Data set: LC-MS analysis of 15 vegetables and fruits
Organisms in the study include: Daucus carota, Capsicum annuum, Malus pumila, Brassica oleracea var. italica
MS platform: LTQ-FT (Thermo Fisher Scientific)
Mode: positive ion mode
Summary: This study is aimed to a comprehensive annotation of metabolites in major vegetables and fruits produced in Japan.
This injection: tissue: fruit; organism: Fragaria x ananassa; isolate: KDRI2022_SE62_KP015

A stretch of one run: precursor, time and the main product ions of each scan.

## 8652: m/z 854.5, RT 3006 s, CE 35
above 40% of base peak: 530.4 / 682.6 / 810.3 / 836.5 / 841.7
10-40%: 459.4 / 465.4 / 571.1 / 733.8 / 822.3

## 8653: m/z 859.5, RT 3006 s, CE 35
above 40% of base peak: 328.9 / 475.0 / 697.2 / 705.1 / 723.3 / 786.3 / 788.2 / 805.4
10-40%: 638.8 / 787.4

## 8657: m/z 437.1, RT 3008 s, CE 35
above 40% of base peak: 275.2 / 391.0 / 419.3
10-40%: 153.1 / 274.3 / 317.1 / 393.5 / 401.2 / 418.2 / 428.5

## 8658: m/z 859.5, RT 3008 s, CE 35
above 40% of base peak: 543.3 / 697.1 / 721.0
10-40%: 279.3 / 369.2 / 475.5 / 717.5 / 747.5 / 840.8 / 841.4

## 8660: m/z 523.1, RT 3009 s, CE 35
above 40% of base peak: 317.1 / 505.1
10-40%: 299.1 / 341.1 / 383.1 / 487.1
below 10%: 217.0 / 275.0 / 365.1

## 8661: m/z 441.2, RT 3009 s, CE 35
above 40% of base peak: 203.0 / 261.1 / 262.1 / 279.2
10-40%: 204.1 / 280.3 / 424.2
below 10%: 352.2 / 398.3 / 423.3

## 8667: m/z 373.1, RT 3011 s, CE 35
above 40% of base peak: 211.0 / 355.1
10-40%: 253.1 / 277.2 / 319.1 / 337.2
below 10%: 307.1

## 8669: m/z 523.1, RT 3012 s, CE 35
above 40% of base peak: 317.2 / 505.1
10-40%: 341.1 / 383.2 / 487.0
below 10%: 275.1 / 299.2 / 321.1 / 365.2 / 425.2

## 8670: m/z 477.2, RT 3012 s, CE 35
above 40% of base peak: 331.0 / 343.3 / 367.2 / 385.2 / 423.2 / 441.1 / 459.2
10-40%: 355.3 / 405.0 / 445.2

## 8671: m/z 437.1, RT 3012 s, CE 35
above 40% of base peak: 275.2 / 419.2
10-40%: 317.1 / 341.2 / 391.1 / 400.7 / 418.4 / 428.3
below 10%: 383.3 / 420.2

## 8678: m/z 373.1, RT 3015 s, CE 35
above 40% of base peak: 211.1 / 355.1
10-40%: 253.2 / 277.1 / 319.2 / 337.2
below 10%: 307.0

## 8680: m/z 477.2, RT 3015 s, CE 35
above 40% of base peak: 385.1 / 441.1 / 459.1
10-40%: 331.1 / 335.2 / 343.3 / 355.2 / 367.2 / 423.2 / 460.1

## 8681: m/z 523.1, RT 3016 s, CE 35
above 40% of base peak: 505.1
10-40%: 317.1 / 341.1 / 383.1 / 487.2
below 10%: 275.1 / 299.1 / 321.0 / 365.2 / 468.9

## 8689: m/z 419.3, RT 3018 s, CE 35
above 40% of base peak: 143.0 / 221.1 / 239.0 / 401.1
10-40%: 203.2 / 256.8 / 347.3 / 355.3 / 356.0 / 383.1

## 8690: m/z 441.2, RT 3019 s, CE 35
above 40% of base peak: 203.0 / 261.2 / 263.2 / 279.2
10-40%: 321.2 / 351.3 / 381.3 / 397.2 / 423.4
below 10%: 337.1

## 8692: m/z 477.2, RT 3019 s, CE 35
above 40% of base peak: 385.3 / 423.2 / 441.1 / 459.2
10-40%: 331.4 / 343.3 / 355.2 / 367.0 / 397.1 / 431.4

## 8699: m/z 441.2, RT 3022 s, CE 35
above 40% of base peak: 203.0 / 261.2 / 263.2
10-40%: 279.1 / 351.3 / 381.3 / 423.4
below 10%: 200.9 / 321.2 / 397.3

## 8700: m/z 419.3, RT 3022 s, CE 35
above 40% of base peak: 347.3 / 400.5 / 401.2
10-40%: 221.1 / 227.0 / 239.0 / 312.0 / 315.3 / 345.3 / 378.0

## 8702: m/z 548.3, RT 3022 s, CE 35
above 40% of base peak: 495.1
10-40%: 530.4

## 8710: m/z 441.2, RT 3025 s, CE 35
above 40% of base peak: 261.2 / 263.2
10-40%: 203.0 / 279.2 / 351.3 / 381.3 / 397.4 / 423.3
below 10%: 321.3 / 411.3

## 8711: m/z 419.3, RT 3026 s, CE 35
above 40% of base peak: 361.2 / 401.3
10-40%: 239.0 / 315.2 / 345.1 / 347.4 / 355.4 / 383.2 / 392.2 / 400.6

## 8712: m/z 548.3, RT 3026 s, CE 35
above 40% of base peak: 495.2
10-40%: 530.5

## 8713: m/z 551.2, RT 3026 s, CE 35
above 40% of base peak: 303.2 / 381.1 / 399.1 / 497.2
10-40%: 273.2 / 291.1 / 297.1 / 315.1 / 532.6 / 533.3

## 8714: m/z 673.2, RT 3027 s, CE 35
above 40% of base peak: 539.4 / 654.5 / 655.4 / 659.7
10-40%: 372.1 / 407.2 / 449.4 / 498.1 / 541.1 / 583.3

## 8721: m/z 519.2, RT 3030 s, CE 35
above 40% of base peak: 271.1
10-40%: 369.2 / 387.1
below 10%: 225.1 / 267.1 / 501.1

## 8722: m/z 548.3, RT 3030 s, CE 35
above 40% of base peak: 495.1
10-40%: 530.5

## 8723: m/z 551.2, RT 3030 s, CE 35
above 40% of base peak: 303.1 / 381.1 / 399.2 / 497.2
10-40%: 273.0 / 315.1 / 333.2 / 515.3 / 532.6 / 533.3

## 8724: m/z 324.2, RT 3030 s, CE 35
above 40% of base peak: 268.1

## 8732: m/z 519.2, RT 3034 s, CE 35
above 40% of base peak: 271.1 / 387.0
10-40%: 369.2 / 501.1
below 10%: 225.1 / 267.1 / 483.2

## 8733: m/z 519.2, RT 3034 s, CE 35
above 40% of base peak: 271.1 / 272.1 / 370.2 / 388.1
10-40%: 268.2 / 369.0 / 387.2 / 448.0 / 484.2 / 502.1

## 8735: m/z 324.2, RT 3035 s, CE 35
above 40% of base peak: 268.1

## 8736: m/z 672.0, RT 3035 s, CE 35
above 40% of base peak: 509.4 / 583.5
10-40%: 367.1 / 418.2 / 462.7 / 491.1 / 510.3 / 613.7 / 653.6 / 669.6

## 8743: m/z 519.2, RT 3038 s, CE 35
above 40% of base peak: 271.0
10-40%: 369.1 / 387.1 / 501.1
below 10%: 225.1 / 267.1 / 357.0 / 475.2 / 483.2

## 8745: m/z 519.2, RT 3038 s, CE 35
above 40% of base peak: 271.1 / 272.1
10-40%: 370.1 / 387.0 / 388.1 / 502.1
below 10%: 225.2 / 226.1 / 267.2 / 368.9

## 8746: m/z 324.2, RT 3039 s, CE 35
above 40% of base peak: 268.1
below 10%: 203.0

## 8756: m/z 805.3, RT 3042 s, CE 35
above 40% of base peak: 522.3 / 643.2 / 684.3 / 773.2
10-40%: 652.3
below 10%: 611.3

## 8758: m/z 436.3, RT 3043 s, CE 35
above 40% of base peak: 239.1 / 418.6
10-40%: 142.9 / 203.1 / 221.1 / 274.1 / 391.2 / 400.0 / 400.8 / 419.4

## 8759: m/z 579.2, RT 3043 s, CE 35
above 40% of base peak: 271.0 / 397.1 / 427.2
10-40%: 204.1 / 205.0 / 227.2 / 361.0 / 549.3 / 561.4 / 564.2

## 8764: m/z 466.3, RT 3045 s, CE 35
above 40% of base peak: 294.9
10-40%: 216.9 / 241.2 / 258.9 / 276.9 / 330.1
below 10%: 162.9 / 199.1 / 269.2 / 312.1

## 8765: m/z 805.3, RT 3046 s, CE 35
above 40% of base peak: 522.3 / 643.2 / 684.2 / 773.2
10-40%: 611.3
below 10%: 652.3 / 737.2

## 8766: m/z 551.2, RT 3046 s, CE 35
above 40% of base peak: 389.0
10-40%: 257.1 / 353.1 / 371.1 / 401.1 / 418.9 / 497.1
below 10%: 299.2 / 303.1 / 323.2

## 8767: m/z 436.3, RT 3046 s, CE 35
above 40% of base peak: 221.1 / 400.9 / 418.3 / 418.9
10-40%: 143.1 / 203.1 / 239.1 / 257.1 / 376.0 / 391.1

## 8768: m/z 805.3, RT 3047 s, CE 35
above 40% of base peak: 522.3 / 643.2 / 684.3 / 773.2
10-40%: 523.3 / 644.3 / 685.4 / 774.2
below 10%: 611.3 / 652.3

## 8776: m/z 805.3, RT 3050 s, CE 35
above 40% of base peak: 522.2 / 643.1 / 684.2 / 773.2
10-40%: 611.3 / 652.3
below 10%: 737.4

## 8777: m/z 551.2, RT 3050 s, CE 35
above 40% of base peak: 389.0
10-40%: 257.1 / 299.2 / 353.2 / 371.1 / 401.1 / 419.1 / 497.0
below 10%: 323.2 / 533.3

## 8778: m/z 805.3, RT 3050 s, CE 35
above 40% of base peak: 522.2 / 643.2 / 684.3 / 773.2
10-40%: 523.2 / 644.2 / 685.3 / 774.2
below 10%: 611.2 / 652.3

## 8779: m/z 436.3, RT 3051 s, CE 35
above 40% of base peak: 400.4 / 418.3 / 419.1
10-40%: 221.2 / 239.2 / 256.8 / 355.3 / 390.2 / 391.1 / 401.1

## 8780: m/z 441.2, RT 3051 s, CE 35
above 40% of base peak: 261.2 / 279.2 / 423.3
10-40%: 203.1 / 321.2 / 351.2 / 381.3
below 10%: 263.3 / 289.0 / 405.3

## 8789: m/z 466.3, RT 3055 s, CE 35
above 40% of base peak: 259.0 / 295.0 / 295.8
10-40%: 162.9 / 216.6 / 260.0 / 277.2 / 330.3 / 331.2 / 449.2

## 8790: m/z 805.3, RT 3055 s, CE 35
above 40% of base peak: 522.3 / 643.2 / 644.2 / 684.3 / 685.3 / 773.3
10-40%: 523.3 / 774.2
below 10%: 611.3 / 652.3

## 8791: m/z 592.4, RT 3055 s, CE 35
above 40% of base peak: 539.2
below 10%: 191.0 / 235.0 / 278.9 / 423.1

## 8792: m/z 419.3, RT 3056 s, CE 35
above 40% of base peak: 237.1 / 257.1 / 401.1
10-40%: 260.8 / 279.1 / 361.3
below 10%: 221.2 / 238.9 / 359.3 / 360.6

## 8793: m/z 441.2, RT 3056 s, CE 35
above 40% of base peak: 203.1 / 261.1 / 279.2
10-40%: 321.2 / 351.2 / 381.4 / 423.4
below 10%: 263.2

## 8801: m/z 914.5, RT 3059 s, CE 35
above 40% of base peak: 573.3 / 770.9 / 897.1
10-40%: 870.0

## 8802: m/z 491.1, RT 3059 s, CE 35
above 40% of base peak: 287.0

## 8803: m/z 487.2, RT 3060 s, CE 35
above 40% of base peak: 349.1
10-40%: 333.2
below 10%: 291.0 / 367.2 / 469.2

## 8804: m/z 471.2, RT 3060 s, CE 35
above 40% of base peak: 333.1
10-40%: 335.2

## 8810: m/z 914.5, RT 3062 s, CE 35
above 40% of base peak: 634.2 / 655.3 / 690.0 / 793.4 / 817.8 / 837.9 / 842.4 / 896.1
10-40%: 345.9 / 869.9

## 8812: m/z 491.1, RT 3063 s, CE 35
above 40% of base peak: 287.1

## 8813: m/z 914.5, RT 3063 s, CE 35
above 40% of base peak: 405.4 / 800.6 / 861.0 / 871.3

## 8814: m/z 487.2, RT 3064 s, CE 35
above 40% of base peak: 349.1
10-40%: 333.1
below 10%: 351.2 / 367.0

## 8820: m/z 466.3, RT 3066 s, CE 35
above 40% of base peak: 258.9 / 295.0
10-40%: 137.1 / 216.8 / 241.0 / 276.9 / 317.1 / 330.1
below 10%: 163.0 / 223.0

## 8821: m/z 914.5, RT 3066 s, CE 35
above 40% of base peak: 507.3 / 776.2 / 816.5 / 849.7
10-40%: 613.2 / 630.4 / 716.4 / 747.5 / 787.7 / 831.8

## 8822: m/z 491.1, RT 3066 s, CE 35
above 40% of base peak: 287.0
below 10%: 473.2

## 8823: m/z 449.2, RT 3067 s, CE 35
above 40% of base peak: 287.2 / 431.2
below 10%: 219.4 / 303.3 / 343.0 / 392.4 / 421.2

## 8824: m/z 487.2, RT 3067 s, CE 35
above 40% of base peak: 349.1
10-40%: 333.2
below 10%: 325.1 / 342.1 / 351.0 / 446.0

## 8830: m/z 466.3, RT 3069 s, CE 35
above 40% of base peak: 259.0 / 294.9
10-40%: 137.0 / 162.7 / 216.9 / 241.2 / 277.0 / 317.1 / 330.1
below 10%: 144.9

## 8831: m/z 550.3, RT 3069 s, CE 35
above 40% of base peak: 203.1 / 496.0 / 514.4
10-40%: 221.2 / 295.1 / 301.1 / 497.0 / 513.5 / 531.5 / 532.4

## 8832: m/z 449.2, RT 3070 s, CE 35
above 40% of base peak: 287.1
below 10%: 259.2 / 303.1 / 316.9 / 431.4

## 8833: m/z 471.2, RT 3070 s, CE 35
above 40% of base peak: 333.1
10-40%: 335.1
below 10%: 411.2

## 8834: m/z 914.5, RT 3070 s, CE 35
above 40% of base peak: 613.2 / 693.6 / 706.2 / 733.6 / 827.4 / 857.5 / 887.6 / 897.6
10-40%: 591.9 / 690.7

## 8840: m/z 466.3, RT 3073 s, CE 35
above 40% of base peak: 259.0 / 295.1
10-40%: 162.9 / 217.0 / 240.9 / 276.9 / 294.5 / 330.1
below 10%: 137.0 / 317.2

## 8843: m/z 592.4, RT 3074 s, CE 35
above 40% of base peak: 539.2
10-40%: 538.6
below 10%: 190.9 / 235.0 / 278.9 / 423.1

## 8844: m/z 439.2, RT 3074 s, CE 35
above 40% of base peak: 201.0 / 261.1
10-40%: 203.1 / 259.2 / 396.6
below 10%: 421.3

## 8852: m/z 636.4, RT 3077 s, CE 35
above 40% of base peak: 583.1
below 10%: 190.9 / 235.0 / 279.0

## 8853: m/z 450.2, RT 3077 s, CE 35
above 40% of base peak: 211.0 / 287.5 / 288.2 / 432.4
10-40%: 146.9 / 285.2 / 302.1 / 324.2 / 363.2 / 374.2

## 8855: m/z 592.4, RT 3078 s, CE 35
above 40% of base peak: 539.1
below 10%: 235.0 / 423.1

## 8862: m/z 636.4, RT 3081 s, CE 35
above 40% of base peak: 583.2
below 10%: 191.0 / 234.9 / 279.0

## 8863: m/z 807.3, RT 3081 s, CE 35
above 40% of base peak: 775.3
10-40%: 613.4 / 645.2
below 10%: 652.3 / 684.2

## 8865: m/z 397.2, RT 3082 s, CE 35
above 40% of base peak: 201.0 / 337.2
10-40%: 185.0 / 203.0 / 219.1 / 379.3
below 10%: 217.1 / 235.1 / 273.2 / 354.2

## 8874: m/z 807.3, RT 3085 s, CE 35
above 40% of base peak: 775.2
10-40%: 613.3 / 645.3
below 10%: 652.3 / 684.3

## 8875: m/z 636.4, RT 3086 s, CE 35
above 40% of base peak: 583.1
below 10%: 191.0 / 235.0 / 278.8 / 467.1 / 582.5

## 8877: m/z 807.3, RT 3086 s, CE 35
above 40% of base peak: 775.4 / 776.3
10-40%: 613.3 / 614.3 / 645.2 / 646.2
below 10%: 684.1

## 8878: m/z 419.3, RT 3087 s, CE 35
above 40% of base peak: 221.1 / 257.0 / 400.5 / 401.3
10-40%: 143.0 / 203.2 / 239.1 / 275.0 / 359.3 / 361.2

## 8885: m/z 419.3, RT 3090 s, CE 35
above 40% of base peak: 221.2 / 239.1 / 257.0
10-40%: 143.1 / 203.2 / 329.4 / 359.4 / 361.2 / 400.2 / 401.2

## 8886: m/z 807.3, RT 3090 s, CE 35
above 40% of base peak: 775.4
10-40%: 613.4 / 645.2
below 10%: 684.3

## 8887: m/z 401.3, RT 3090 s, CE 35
above 40% of base peak: 383.2
10-40%: 221.3 / 365.2
below 10%: 203.2 / 239.1 / 269.2 / 287.1 / 320.0 / 341.2 / 347.2

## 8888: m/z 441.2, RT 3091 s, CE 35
above 40% of base peak: 203.1 / 279.1 / 351.3 / 423.3
10-40%: 261.2 / 321.4 / 367.8 / 381.3
below 10%: 263.1 / 383.1

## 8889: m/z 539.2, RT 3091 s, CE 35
above 40% of base peak: 377.3
10-40%: 503.3 / 509.1 / 521.2
below 10%: 299.4 / 335.2 / 339.3 / 341.3 / 480.1 / 491.1

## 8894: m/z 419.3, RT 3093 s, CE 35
above 40% of base peak: 221.1 / 239.0 / 257.1 / 400.7 / 401.4
10-40%: 142.8 / 203.1 / 271.0 / 361.2 / 383.3

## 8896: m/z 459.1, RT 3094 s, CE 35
above 40% of base peak: 441.1
10-40%: 235.2 / 253.1 / 279.1 / 297.2 / 319.0 / 423.0 / 442.2
below 10%: 193.1 / 217.1

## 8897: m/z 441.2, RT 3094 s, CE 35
above 40% of base peak: 279.2 / 351.3 / 423.3
10-40%: 203.0 / 261.1 / 321.3 / 381.4
below 10%: 185.1 / 277.3 / 385.7

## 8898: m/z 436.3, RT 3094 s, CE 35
above 40% of base peak: 373.2 / 391.4 / 418.4
10-40%: 221.1 / 273.2 / 290.9 / 347.1 / 400.6 / 417.7 / 419.3

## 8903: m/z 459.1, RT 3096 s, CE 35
above 40% of base peak: 441.1
10-40%: 235.1 / 253.1 / 442.3
below 10%: 211.0 / 277.1 / 279.2 / 297.2 / 319.1 / 423.1

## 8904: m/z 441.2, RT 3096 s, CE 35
above 40% of base peak: 279.2 / 351.3 / 423.3
10-40%: 203.0 / 261.2 / 321.3 / 367.7 / 381.3
below 10%: 309.1 / 405.2

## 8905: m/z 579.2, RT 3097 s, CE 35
above 40% of base peak: 271.1 / 397.2 / 427.3 / 549.5 / 561.3
10-40%: 411.2 / 433.1 / 531.2 / 533.3 / 548.8

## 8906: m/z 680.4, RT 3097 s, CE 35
above 40% of base peak: 627.2

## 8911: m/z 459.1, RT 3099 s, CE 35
above 40% of base peak: 441.1
10-40%: 235.2 / 253.1 / 277.1 / 319.3 / 423.0 / 442.0
below 10%: 193.0 / 217.1 / 339.0

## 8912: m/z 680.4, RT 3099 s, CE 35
above 40% of base peak: 627.3
below 10%: 235.0 / 248.8 / 279.0 / 511.2 / 626.6

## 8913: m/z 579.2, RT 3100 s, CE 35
above 40% of base peak: 271.0 / 397.2 / 549.2 / 561.2
10-40%: 409.2 / 427.2 / 433.2 / 531.3 / 550.2 / 562.4
